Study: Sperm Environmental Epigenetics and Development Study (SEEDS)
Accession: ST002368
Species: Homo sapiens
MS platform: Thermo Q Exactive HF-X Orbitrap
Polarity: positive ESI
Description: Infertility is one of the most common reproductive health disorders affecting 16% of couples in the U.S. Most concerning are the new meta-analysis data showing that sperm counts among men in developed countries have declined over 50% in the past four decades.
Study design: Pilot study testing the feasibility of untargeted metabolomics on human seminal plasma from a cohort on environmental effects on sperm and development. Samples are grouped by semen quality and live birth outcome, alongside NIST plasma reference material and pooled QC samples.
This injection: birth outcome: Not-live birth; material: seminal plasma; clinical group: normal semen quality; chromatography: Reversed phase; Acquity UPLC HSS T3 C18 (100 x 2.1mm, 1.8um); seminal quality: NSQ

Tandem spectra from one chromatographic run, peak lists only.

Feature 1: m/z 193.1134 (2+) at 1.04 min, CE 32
56.9651|14.5%, 72.0808|5.8%, 84.0445|12.1%, 84.9598|52.9%, 100.9911|58.9%,
101.0232|4.7%, 102.9695|12.5%, 119.0018|7.8%, 128.9861|49.7%, 129.0169|3.1%,
146.9584|7.1%, 146.9966|64.2%, 147.0244|3.1%, 161.0028|4.2%, 164.9714|16.2%,
165.0071|100.0%, 174.9916|61.8%, 175.1191|10.8%, 183.0177|19.8%, 183.1124|5.2%,
274.1879|5.3%

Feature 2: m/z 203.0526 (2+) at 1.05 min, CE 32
56.0498|10.7%, 58.0654|8.1%, 74.0601|27.0%, 84.0444|17.8%, 85.0284|7.4%,
101.0710|38.6%, 102.0550|23.3%, 112.0393|5.1%, 112.0757|12.1%, 112.1121|8.0%,
114.0912|6.0%, 116.0706|5.4%, 119.0816|5.9%, 124.0757|6.3%, 129.1387|13.0%,
140.0706|100.0%, 141.0660|8.0%, 142.0869|5.1%, 143.1181|6.5%, 156.9975|4.2%,
158.0812|13.5%, 159.0766|9.8%, 167.0820|3.7%, 168.0656|28.0%, 185.0923|16.3%,
186.0762|3.8%, 203.0532|21.3%

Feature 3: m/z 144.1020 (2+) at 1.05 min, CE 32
53.0392|4.5%, 55.0182|6.4%, 56.9425|14.8%, 60.0561|4.5%, 69.0339|10.4%,
69.0701|4.6%, 70.0654|17.1%, 70.9579|9.5%, 71.0490|26.6%, 72.0446|7.1%,
72.9372|10.8%, 74.9528|7.6%, 81.0342|11.6%, 83.0130|7.2%, 83.0501|5.0%,
84.0441|18.5%, 85.0285|11.2%, 86.0967|19.6%, 90.9482|5.0%, 96.0445|8.1%,
97.0286|8.5%, 98.0236|4.7%, 98.0599|44.3%, 98.0964|45.2%, 99.0440|100.0%,
100.9688|11.8%, 101.0231|7.8%, 109.0291|12.3%, 116.0714|12.3%, 116.9641|11.4%,
118.9419|5.9%, 126.0553|25.5%, 127.0389|30.7%, 130.9837|4.6%, 144.1026|62.9%,
175.1192|19.5%

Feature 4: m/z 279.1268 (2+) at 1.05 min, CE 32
84.0445|9.5%, 84.0808|4.0%, 110.0714|100.0%, 130.0504|5.6%, 133.9659|3.4%,
149.0232|5.5%, 151.9777|4.6%, 156.0769|37.9%, 177.9920|8.0%, 179.9717|3.0%,
205.9866|9.8%, 216.1218|3.6%, 239.1144|5.4%, 243.0862|5.3%, 244.1182|5.1%,
261.0968|9.6%, 262.1297|4.8%, 270.1221|13.1%, 270.6234|3.5%, 279.1255|24.5%,
340.1394|3.4%, 420.1878|3.3%

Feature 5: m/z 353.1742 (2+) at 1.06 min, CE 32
56.0498|14.8%, 70.0290|7.2%, 74.0601|84.5%, 84.0445|54.1%, 84.0809|37.9%,
85.0282|9.1%, 96.0443|7.2%, 101.0710|11.5%, 102.0551|22.3%, 110.0716|34.8%,
129.1023|100.0%, 130.0499|21.1%, 140.0707|26.1%, 147.0774|22.4%, 155.1173|6.9%,
159.0761|6.4%, 168.0663|18.8%, 185.0922|18.3%, 203.1025|77.1%, 213.0857|7.1%,
218.1129|15.3%, 222.1214|6.6%, 228.1350|7.2%, 231.0976|30.3%, 240.1349|31.2%,
258.1454|6.8%, 311.1737|8.3%, 313.6429|11.4%, 329.1816|16.7%, 346.2088|13.4%,
440.2151|8.9%, 457.2352|8.7%, 458.2303|8.1%, 475.2526|44.6%, 476.2487|11.6%,
604.2927|13.1%

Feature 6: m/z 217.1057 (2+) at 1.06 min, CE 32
60.0447|10.7%, 84.0444|69.2%, 88.0394|4.5%, 106.0500|100.0%, 116.0345|5.5%,
126.0552|8.9%, 144.9983|4.1%, 171.0118|5.3%, 171.0766|8.9%, 175.1191|6.7%,
199.0653|10.6%, 286.1510|11.0%, 304.1623|5.1%

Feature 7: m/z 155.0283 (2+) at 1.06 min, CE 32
55.0181|29.4%, 56.9651|11.9%, 63.5594|3.2%, 64.9967|13.3%, 68.0981|3.1%,
74.0019|54.3%, 77.5143|3.2%, 83.0071|75.3%, 87.0099|5.5%, 87.6114|4.2%,
89.0062|6.1%, 92.0121|23.2%, 96.0148|14.8%, 99.5205|3.3%, 100.9910|41.7%,
101.0067|8.9%, 110.0124|55.3%, 110.0716|5.8%, 110.5139|5.7%, 110.9754|33.9%,
119.0178|46.6%, 128.9860|100.0%, 146.9963|56.1%, 165.0083|19.6%, 173.0131|20.9%,
191.0222|6.7%, 201.0072|70.0%, 202.0120|5.6%, 204.1585|4.4%, 206.9597|3.5%,
219.0181|10.8%

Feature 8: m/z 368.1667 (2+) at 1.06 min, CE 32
60.0447|94.2%, 70.0650|16.6%, 75.0443|11.9%, 84.0445|26.0%, 87.0554|10.6%,
102.0551|12.3%, 110.0718|8.3%, 112.0870|11.3%, 115.0504|40.1%, 116.0704|17.1%,
126.0554|40.5%, 138.0550|59.7%, 144.0659|11.5%, 157.0612|39.9%, 158.0904|16.3%,
167.0464|10.2%, 168.0658|32.9%, 174.0876|13.1%, 175.1187|54.9%, 185.0559|27.6%,
186.0770|26.4%, 202.0824|50.1%, 204.0865|100.0%, 222.0980|22.8%, 258.6247|16.2%,
304.1620|65.7%, 315.6462|21.4%, 316.1396|25.7%, 350.6484|35.9%, 359.1631|35.7%,
359.6555|43.7%, 360.1553|8.2%, 433.2001|29.8%, 534.2527|52.7%, 535.2558|10.5%,
631.2605|8.6%

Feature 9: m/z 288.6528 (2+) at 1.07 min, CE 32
60.0446|34.8%, 72.0808|15.9%, 84.0445|96.8%, 84.0808|95.8%, 101.0708|17.7%,
101.1072|8.1%, 102.0554|24.6%, 106.0500|16.4%, 129.1021|43.3%, 130.0500|100.0%,
131.0546|5.7%, 147.0772|25.6%, 153.1027|13.1%, 154.0505|11.4%, 171.1131|12.0%,
187.1092|8.1%, 199.0716|25.1%, 206.6102|7.6%, 217.0819|10.1%, 226.1186|17.9%,
227.1050|14.6%, 234.1107|9.3%, 244.1293|23.3%, 248.1155|10.2%, 257.1194|7.0%,
262.1115|8.5%, 262.6215|10.9%, 271.1210|22.4%, 291.1704|8.7%, 313.1520|7.1%,
325.1879|10.4%, 331.1609|11.9%, 343.1979|24.6%, 412.2220|23.3%, 430.2308|14.7%,
447.2486|7.0%

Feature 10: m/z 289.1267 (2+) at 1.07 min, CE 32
60.0447|40.9%, 72.0811|14.0%, 82.0652|7.1%, 84.0445|90.5%, 84.0808|100.0%,
85.0843|6.2%, 88.0396|5.8%, 101.0710|10.3%, 101.1070|10.6%, 102.0552|21.4%,
106.0501|23.1%, 129.1023|51.4%, 130.0501|95.1%, 147.0769|27.3%, 153.1025|14.4%,
154.0500|13.9%, 158.1047|7.1%, 171.1121|14.0%, 199.0711|20.7%, 209.0954|6.5%,
217.0822|11.6%, 226.1168|16.5%, 227.1048|14.9%, 234.1107|9.3%, 244.1307|24.5%,
248.1135|6.5%, 262.1115|6.6%, 262.6199|9.5%, 271.1198|18.1%, 291.1692|7.0%,
313.1488|10.8%, 331.1599|6.4%, 343.1960|22.4%, 412.2215|15.9%, 430.2279|13.5%,
447.2590|6.7%

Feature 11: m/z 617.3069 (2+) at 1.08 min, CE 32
101.0709|7.1%, 102.0551|12.1%, 110.0714|3.6%, 129.0668|3.4%, 129.1023|57.3%,
130.0505|11.8%, 140.0704|13.0%, 147.0764|15.9%, 167.0829|3.0%, 168.0750|3.7%,
180.1133|3.0%, 184.1079|8.4%, 185.0927|7.8%, 186.1239|12.1%, 194.0916|4.1%,
195.0770|4.3%, 212.1014|8.0%, 213.0868|5.5%, 217.0832|5.4%, 230.1146|3.2%,
234.1089|16.1%, 240.1360|7.8%, 241.0833|3.7%, 341.1475|3.0%, 419.2249|7.8%,
491.7517|5.4%, 535.7635|3.8%, 544.2739|4.2%, 599.2943|4.1%, 599.7952|7.3%,
600.2905|3.8%, 608.3047|39.6%, 608.7960|74.3%, 609.2891|27.2%, 617.3075|100.0%,
652.2960|3.3%

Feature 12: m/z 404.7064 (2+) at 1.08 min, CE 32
70.0652|2.5%, 84.0444|12.1%, 84.0810|11.0%, 102.0545|2.2%, 110.0714|51.5%,
111.0749|2.7%, 129.1017|11.0%, 130.0514|2.0%, 147.1131|2.2%, 167.0822|2.0%,
195.0814|2.8%, 197.1040|4.4%, 213.0848|2.3%, 214.1262|2.2%, 218.1504|3.2%,
232.1391|1.8%, 240.1451|4.8%, 241.0828|2.0%, 249.1513|4.4%, 284.6690|16.6%,
285.1693|1.8%, 342.2225|3.1%, 350.1443|3.0%, 360.1854|10.4%, 360.6783|2.8%,
369.1896|10.4%, 369.6872|2.2%, 378.1409|5.2%, 387.1805|1.7%, 395.7003|5.2%,
396.1969|7.0%, 404.7064|100.0%, 414.2451|2.2%, 431.2736|14.5%, 432.2748|1.7%,
568.3345|1.7%

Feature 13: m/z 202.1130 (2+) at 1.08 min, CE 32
56.0499|15.0%, 58.0653|5.8%, 72.0809|26.7%, 74.0599|4.1%, 84.0444|39.7%,
84.0807|24.0%, 86.0965|54.2%, 89.1074|20.0%, 96.0441|4.1%, 102.0542|5.0%,
110.0962|5.6%, 118.9552|4.1%, 121.0158|5.4%, 129.1023|20.4%, 129.9863|5.8%,
130.0215|15.0%, 130.0859|10.9%, 130.9818|11.8%, 138.0914|25.7%, 140.0703|7.5%,
147.1123|7.2%, 147.9574|5.3%, 155.9654|8.1%, 156.0003|9.4%, 156.1020|65.9%,
156.9984|20.8%, 159.9568|4.3%, 173.9728|100.0%, 174.1118|7.4%, 184.0975|20.7%,
185.1647|23.3%, 185.9012|4.8%, 191.9830|5.8%, 240.1328|4.6%, 258.1449|14.3%,
276.1552|3.8%

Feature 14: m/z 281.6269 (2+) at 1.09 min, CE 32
84.0444|28.8%, 102.0551|5.7%, 116.0710|3.4%, 116.9634|11.9%, 130.0501|13.7%,
136.0620|6.3%, 158.0927|3.0%, 160.9893|8.4%, 162.9691|3.3%, 168.0655|3.3%,
174.9692|8.3%, 175.1193|11.4%, 186.9687|3.2%, 188.9844|18.8%, 199.0948|11.6%,
206.9929|4.7%, 208.1002|12.5%, 227.1069|3.8%, 234.9896|10.9%, 263.1272|3.6%,
264.1074|5.0%, 265.0194|6.6%, 266.9988|6.4%, 273.1147|7.9%, 281.6254|4.2%,
284.0309|3.6%, 286.1510|7.2%, 299.0616|100.0%, 300.0628|26.4%, 304.1605|10.3%,
433.2040|5.5%

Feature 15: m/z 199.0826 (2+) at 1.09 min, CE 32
84.0443|4.0%, 124.0506|4.0%, 144.9975|16.3%, 157.0720|32.3%, 171.0129|4.9%,
181.0718|100.0%

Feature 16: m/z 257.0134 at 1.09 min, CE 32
84.0440|3.3%, 110.0714|22.8%, 112.9710|7.8%, 130.9818|32.0%, 156.9976|100.0%,
184.9521|5.3%, 184.9922|71.6%, 203.0031|67.8%, 239.1138|4.4%

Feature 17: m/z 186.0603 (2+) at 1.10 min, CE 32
60.0447|4.8%, 71.0132|3.6%, 73.0284|7.4%, 74.0060|3.9%, 84.0444|22.7%,
96.0444|11.4%, 97.0282|11.2%, 98.0602|13.4%, 109.0287|5.6%, 116.0714|4.5%,
124.0393|3.5%, 126.0550|92.6%, 126.0763|3.1%, 127.0390|6.2%, 136.0619|91.6%,
137.0655|5.5%, 138.0549|100.0%, 144.0656|63.3%, 147.5363|7.5%, 154.5437|6.1%,
158.0744|6.9%, 163.0574|19.6%, 168.0644|30.7%, 168.1006|3.2%, 168.5417|3.3%,
177.5470|21.7%, 178.0755|9.7%, 250.0939|3.7%, 282.0673|5.1%

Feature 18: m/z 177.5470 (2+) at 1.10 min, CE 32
55.0181|4.8%, 58.9953|4.7%, 71.0131|3.4%, 72.9371|8.8%, 73.0284|8.5%,
74.9530|3.4%, 85.0113|3.8%, 85.0287|5.2%, 89.9398|19.3%, 90.9473|7.2%,
95.0122|7.2%, 97.0283|5.6%, 100.9683|9.7%, 102.9478|5.7%, 104.9629|4.6%,
107.9507|6.2%, 113.0081|23.2%, 114.0096|4.2%, 115.9556|20.9%, 116.9639|14.5%,
118.9417|5.2%, 130.9802|6.4%, 131.0197|28.5%, 132.0208|7.4%, 132.0827|4.4%,
133.9660|22.2%, 136.0620|100.0%, 137.0663|4.3%, 141.9353|6.6%, 144.9585|6.1%,
147.5369|7.5%, 151.9769|12.7%, 159.0143|24.8%, 159.9448|12.6%, 160.0168|6.1%,
163.0183|3.5%

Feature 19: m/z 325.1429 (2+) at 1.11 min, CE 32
70.0652|18.3%, 74.0602|17.8%, 84.0445|39.3%, 88.0395|47.5%, 97.0286|48.8%,
102.0550|23.9%, 112.0873|12.7%, 115.0871|7.4%, 116.0701|19.5%, 126.0550|28.0%,
129.0658|13.6%, 144.0656|100.0%, 153.0664|8.5%, 158.0928|22.3%, 171.0759|15.9%,
175.1191|74.9%, 189.0871|92.3%, 195.0785|7.4%, 199.0727|11.5%, 213.0870|11.0%,
217.0828|22.7%, 231.0996|9.8%, 241.0842|8.2%, 267.6318|13.7%, 269.1249|10.3%,
272.6216|14.4%, 286.1512|11.5%, 293.1335|18.2%, 304.1615|79.2%, 305.1642|8.8%,
316.1391|21.3%, 316.6403|8.5%, 415.1942|25.7%, 433.2041|98.8%, 434.2024|14.0%,
534.2498|8.9%

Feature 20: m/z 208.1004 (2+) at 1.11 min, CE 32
55.9346|3.8%, 70.0657|6.9%, 72.9371|6.3%, 84.0444|100.0%, 90.9476|6.1%,
100.9685|6.6%, 102.9473|4.9%, 107.9499|5.4%, 116.0702|7.8%, 116.9636|7.9%,
117.9348|10.2%, 118.9433|9.6%, 130.0213|8.8%, 131.9496|3.9%, 135.9454|18.1%,
136.9526|3.9%, 137.0286|5.7%, 140.0040|8.1%, 143.9482|9.8%, 144.9584|53.6%,
149.9602|5.2%, 153.9548|3.7%, 154.0608|4.3%, 161.9609|91.0%, 162.9687|45.9%,
175.1193|21.4%, 179.9719|36.7%, 180.0652|7.0%, 189.9574|8.6%, 190.9629|12.5%,
199.0935|4.1%, 208.0966|14.3%, 249.0982|4.8%, 286.1504|27.2%, 287.1473|4.5%,
304.1611|12.4%

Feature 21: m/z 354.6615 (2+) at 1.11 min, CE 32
56.0499|19.0%, 60.0446|100.0%, 70.0653|25.5%, 74.0601|42.1%, 84.0444|77.1%,
84.0806|21.0%, 88.0392|10.9%, 99.0555|10.9%, 101.0709|13.0%, 102.0549|64.0%,
110.0714|51.2%, 112.0871|14.9%, 115.0863|11.0%, 116.0709|28.9%, 125.0711|10.8%,
129.0661|48.6%, 129.1007|23.4%, 147.0764|80.8%, 157.0609|10.9%, 158.0931|20.4%,
175.0711|42.2%, 175.1192|60.3%, 203.1038|13.0%, 213.0855|11.2%, 231.0978|12.3%,
258.6234|47.7%, 293.1347|60.1%, 293.6383|12.7%, 304.1615|70.7%, 336.6498|40.5%,
337.1544|15.0%, 415.1968|10.7%, 433.2035|54.7%, 434.2026|12.4%, 534.2522|62.0%,
621.2798|12.5%

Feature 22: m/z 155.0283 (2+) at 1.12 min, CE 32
63.2046|50.0%, 67.0649|46.5%, 69.5008|55.9%, 83.0072|99.7%, 110.0717|66.9%,
115.8384|52.9%, 119.0187|59.7%, 128.9861|85.8%, 146.9975|91.5%, 165.0094|53.0%,
201.0081|100.0%

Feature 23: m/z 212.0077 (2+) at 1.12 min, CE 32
59.0494|6.1%, 80.0019|9.6%, 83.9862|8.0%, 89.0071|7.3%, 92.9917|19.3%,
101.9968|20.9%, 111.0017|7.5%, 115.9945|13.6%, 122.0127|10.5%, 125.0004|38.3%,
131.0178|6.8%, 134.0049|50.3%, 135.0022|44.8%, 136.9997|10.9%, 140.9859|20.5%,
144.0077|40.2%, 146.0053|6.4%, 147.9919|63.2%, 149.9893|16.8%, 156.9970|84.2%,
157.4985|6.5%, 158.9954|33.5%, 166.0021|8.2%, 166.9654|8.4%, 167.0104|6.5%,
167.9988|8.7%, 170.9948|11.2%, 172.9923|6.1%, 179.9998|100.0%, 180.5016|11.9%,
181.9977|11.7%, 184.9766|7.8%, 186.9912|6.1%, 189.0048|13.1%, 230.9821|8.6%,
248.9917|15.9%

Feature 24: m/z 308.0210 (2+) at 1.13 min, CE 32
101.9969|3.3%, 115.9941|4.6%, 122.0124|3.2%, 125.0010|12.6%, 129.0184|17.2%,
134.0049|10.9%, 135.0022|16.2%, 139.0029|9.0%, 140.9861|6.1%, 143.0009|3.4%,
144.0075|15.6%, 147.0291|6.8%, 147.9919|17.1%, 149.9890|5.3%, 156.9944|20.1%,
158.9954|8.7%, 166.0017|3.1%, 167.0102|13.4%, 170.9942|4.9%, 175.0238|7.5%,
179.9998|87.4%, 180.5019|8.0%, 181.9973|18.4%, 186.9915|6.7%, 189.0051|58.5%,
189.5063|5.7%, 191.0031|4.5%, 203.0016|4.8%, 212.0078|100.0%, 212.5094|12.1%,
230.9805|5.8%, 248.9921|7.8%

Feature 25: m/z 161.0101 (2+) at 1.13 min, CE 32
57.0339|5.9%, 68.9971|11.6%, 69.0336|5.6%, 97.0282|9.1%, 99.0076|6.3%,
101.0234|100.0%, 111.0074|14.7%, 113.0229|19.5%, 115.0381|8.4%, 119.0338|20.4%,
125.0237|7.5%, 129.0182|24.8%, 143.0068|3.3%, 143.0339|56.8%

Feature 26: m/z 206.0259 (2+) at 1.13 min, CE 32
62.6265|23.0%, 71.9293|24.1%, 78.1320|25.6%, 84.0443|61.6%, 85.0284|68.3%,
86.0318|26.0%, 87.0337|42.5%, 88.0392|34.1%, 89.9392|24.0%, 96.4059|26.0%,
106.0505|31.4%, 107.0488|42.2%, 116.0532|88.8%, 126.0552|92.9%, 128.0598|78.8%,
138.0549|81.5%, 140.0603|99.7%, 146.0728|38.9%, 160.0434|100.0%, 174.0178|58.4%,
188.0197|38.9%, 188.0888|71.9%

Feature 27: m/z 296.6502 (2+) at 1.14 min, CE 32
72.0809|19.0%, 73.0467|4.1%, 84.0811|7.9%, 88.0399|5.9%, 127.0863|10.8%,
129.1024|56.6%, 133.0604|13.5%, 136.0757|53.0%, 137.0793|4.2%, 142.0858|9.7%,
152.0713|3.0%, 169.0963|5.7%, 187.1079|71.4%, 188.1114|4.2%, 198.1252|3.2%,
215.1019|6.1%, 216.1345|17.7%, 265.0208|11.2%, 267.0002|3.4%, 279.1311|4.5%,
281.0506|48.5%, 283.0293|10.0%, 299.0614|100.0%, 378.1981|31.7%, 379.2042|4.7%

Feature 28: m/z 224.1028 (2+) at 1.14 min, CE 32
84.0444|18.8%, 107.0497|7.5%, 110.0714|21.4%, 130.0498|16.9%, 208.0329|14.6%,
210.0125|3.7%, 226.0434|100.0%, 227.0419|5.7%, 228.0232|7.1%, 228.1133|5.9%,
273.1359|10.6%, 301.1282|11.4%

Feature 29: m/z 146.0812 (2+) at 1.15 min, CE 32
61.0286|4.1%, 68.9972|30.9%, 87.0077|20.6%, 111.0078|11.8%, 129.0183|100.0%,
146.0813|5.6%

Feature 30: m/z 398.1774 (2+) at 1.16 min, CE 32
60.0446|58.8%, 70.0293|6.1%, 70.0650|12.7%, 72.9286|6.0%, 74.0601|9.2%,
84.0445|24.3%, 102.0549|54.8%, 110.0712|13.8%, 112.0870|8.5%, 115.0856|6.2%,
116.0704|17.6%, 129.0658|34.4%, 143.0813|6.6%, 147.0764|100.0%, 157.0602|18.2%,
158.0932|12.1%, 171.0766|14.2%, 175.0718|54.4%, 175.1188|39.2%, 189.0912|5.7%,
276.0983|8.1%, 280.1057|5.5%, 293.1307|18.5%, 302.1434|28.1%, 302.6426|6.2%,
302.7905|5.7%, 304.1605|32.6%, 336.6517|14.7%, 380.1631|17.3%, 389.1709|6.0%,
398.1719|11.7%, 415.1879|6.1%, 433.2033|17.4%, 534.2479|21.9%, 621.2886|42.8%,
622.2763|7.6%

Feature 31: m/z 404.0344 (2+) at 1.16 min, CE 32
129.0184|7.7%, 135.0027|4.3%, 139.0026|4.2%, 144.0075|5.8%, 147.0295|4.7%,
147.9926|5.4%, 156.9948|9.9%, 158.9951|5.3%, 167.0103|5.8%, 175.0252|6.1%,
180.0000|32.3%, 181.9982|7.2%, 186.9913|3.0%, 189.0054|23.3%, 211.9615|3.7%,
212.0080|100.0%, 212.5110|11.5%, 248.9928|7.3%, 423.0045|5.8%

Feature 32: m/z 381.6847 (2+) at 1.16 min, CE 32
56.0496|18.6%, 74.0601|86.3%, 76.0393|7.0%, 84.0443|53.9%, 84.0807|32.6%,
85.0284|8.1%, 101.0713|13.2%, 102.0549|21.1%, 110.0718|7.5%, 129.1022|83.8%,
140.0705|31.4%, 159.0769|8.5%, 168.0657|22.3%, 185.0928|19.6%, 186.0863|10.9%,
187.0710|18.7%, 195.1137|9.5%, 200.1037|10.3%, 203.1025|100.0%, 204.1000|10.6%,
213.0866|10.9%, 222.1231|7.0%, 231.0968|52.5%, 240.1346|25.7%, 311.1690|6.7%,
329.1795|10.3%, 342.1521|7.3%, 373.1759|12.2%, 381.6857|18.5%, 403.2320|9.3%,
422.2007|6.0%, 440.2123|7.6%, 514.2559|6.4%, 515.2442|9.4%, 532.2723|37.4%,
661.3101|6.9%

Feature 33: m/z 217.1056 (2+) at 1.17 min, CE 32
54.2523|3.7%, 60.0446|5.6%, 70.0653|5.6%, 84.0444|100.0%, 84.0810|9.0%,
102.0549|9.2%, 106.0500|8.9%, 116.0708|7.4%, 143.5793|4.4%, 158.0927|3.3%,
169.5718|3.9%, 174.1431|3.7%, 175.1192|26.6%, 199.0953|21.9%, 236.6116|3.4%,
252.0968|3.6%, 269.1256|3.5%, 286.1513|40.0%, 287.1451|5.5%, 296.9023|3.6%,
304.1599|22.0%, 379.4453|3.3%

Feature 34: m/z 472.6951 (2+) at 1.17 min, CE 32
70.0654|8.2%, 102.0553|3.4%, 112.0868|6.4%, 115.0875|3.7%, 166.1139|5.7%,
175.1189|11.5%, 230.6349|3.9%, 400.1868|3.5%, 408.7011|33.1%, 409.2025|11.6%,
414.7014|13.8%, 415.1991|7.4%, 423.7069|100.0%, 424.2075|33.2%, 472.6965|7.4%

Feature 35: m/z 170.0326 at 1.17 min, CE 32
98.0348|5.2%, 99.0377|5.0%, 126.0299|7.4%, 127.0328|21.9%, 139.0026|5.3%,
141.0407|23.1%, 142.0433|100.0%, 152.0052|5.9%, 153.0119|58.0%

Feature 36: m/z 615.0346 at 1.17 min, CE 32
56.9650|9.2%, 84.9598|17.5%, 98.9754|29.8%, 100.9914|4.3%, 115.0067|8.6%,
116.9859|6.2%, 124.9910|92.5%, 126.9702|7.3%, 140.9867|11.3%, 143.0016|51.1%,
144.9811|8.4%, 150.9712|4.2%, 158.9980|10.6%, 161.0128|10.5%, 168.9810|27.5%,
185.0130|4.3%, 186.9917|58.4%, 205.0015|50.0%, 211.0264|11.0%, 223.0141|11.3%,
230.9789|16.8%, 248.9918|86.0%, 255.0165|12.1%, 267.0016|25.7%, 273.0274|6.0%,
291.0025|4.7%, 299.0067|9.3%, 317.0190|26.7%, 318.9967|10.3%, 337.0070|7.3%,
342.9970|8.3%, 361.0077|18.0%, 386.9852|8.6%, 404.8800|4.6%, 404.9982|79.5%,
423.0085|100.0%

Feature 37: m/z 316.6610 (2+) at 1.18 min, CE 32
60.0446|28.9%, 70.0651|9.5%, 84.0446|7.0%, 84.0808|100.0%, 102.0547|5.0%,
110.0714|51.5%, 112.0878|5.4%, 116.0710|3.8%, 129.1021|9.9%, 136.0758|37.5%,
156.0777|4.3%, 165.0544|10.2%, 166.1136|5.5%, 171.0761|4.0%, 175.1187|7.2%,
176.1192|3.7%, 182.0815|12.4%, 203.6137|13.3%, 212.1272|5.1%, 217.6094|4.2%,
221.1024|4.0%, 231.1370|3.9%, 295.6563|3.9%, 297.1576|4.5%, 305.1336|5.7%,
308.1479|33.9%, 308.6485|12.4%, 316.6610|28.8%, 319.1398|15.6%, 323.1426|6.0%,
380.6929|7.3%, 394.6899|24.9%, 395.1912|11.7%, 434.2179|4.0%, 451.2434|5.7%,
504.2208|10.5%

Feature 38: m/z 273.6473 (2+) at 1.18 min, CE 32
72.0809|34.7%, 83.0602|6.0%, 84.0444|6.9%, 84.0809|18.8%, 88.0393|23.6%,
121.0285|16.6%, 127.0866|18.3%, 129.1022|72.5%, 141.1012|4.5%, 142.0861|13.9%,
150.0554|5.1%, 151.0408|5.3%, 152.0703|8.4%, 167.0331|16.3%, 169.0974|6.9%,
170.0786|4.9%, 179.0333|4.7%, 187.1077|100.0%, 188.1111|6.5%, 196.0608|5.5%,
197.0450|12.6%, 204.1337|10.8%, 214.0715|4.9%, 215.1034|6.5%, 221.1269|10.5%,
222.1236|4.6%, 223.1087|4.1%, 239.1494|19.6%, 240.1335|24.2%, 245.9433|4.6%,
256.0785|4.0%, 256.1301|7.4%, 314.1815|25.6%, 315.1671|35.6%, 316.1677|3.9%,
332.1933|13.9%

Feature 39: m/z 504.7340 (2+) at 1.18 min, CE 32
84.0445|36.6%, 101.0709|23.4%, 110.0712|25.6%, 129.0661|4.8%, 130.0498|32.4%,
147.0764|36.8%, 169.0340|9.9%, 241.0805|9.3%, 257.1236|6.9%, 258.1083|8.8%,
267.1321|4.5%, 268.1403|24.4%, 295.6442|6.2%, 324.1521|7.6%, 345.1597|5.1%,
358.6646|8.5%, 367.6740|5.7%, 376.1823|7.4%, 388.1766|7.3%, 405.1986|18.0%,
422.6957|8.4%, 423.1923|6.7%, 431.6974|15.5%, 432.1997|5.1%, 450.2003|4.9%,
487.7160|5.1%, 495.7253|6.9%, 496.2211|28.9%, 496.7218|10.6%, 504.7335|100.0%,
533.2616|9.9%, 590.2806|4.9%, 647.3000|8.1%, 716.3267|6.9%, 734.3295|6.7%,
862.3940|10.2%

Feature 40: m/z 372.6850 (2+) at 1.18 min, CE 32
56.0494|6.8%, 70.0650|9.2%, 74.0601|40.7%, 84.0442|19.6%, 84.0807|7.3%,
102.0545|12.1%, 110.0712|4.0%, 112.0871|4.7%, 114.0659|4.3%, 116.0701|4.8%,
129.1018|13.8%, 140.0693|5.8%, 166.0969|23.9%, 168.0655|6.0%, 175.1194|5.4%,
177.1007|4.0%, 185.0906|6.3%, 203.1020|20.7%, 215.7942|4.5%, 229.1305|16.3%,
231.0982|9.2%, 240.1337|4.5%, 248.6340|6.3%, 257.6403|7.1%, 304.1668|4.7%,
313.1553|4.9%, 322.1599|4.4%, 332.6603|3.8%, 345.6654|4.8%, 350.6646|4.3%,
363.6789|11.6%, 364.1825|4.3%, 372.6853|100.0%, 385.2293|8.1%, 514.2676|14.4%,
515.2781|3.5%
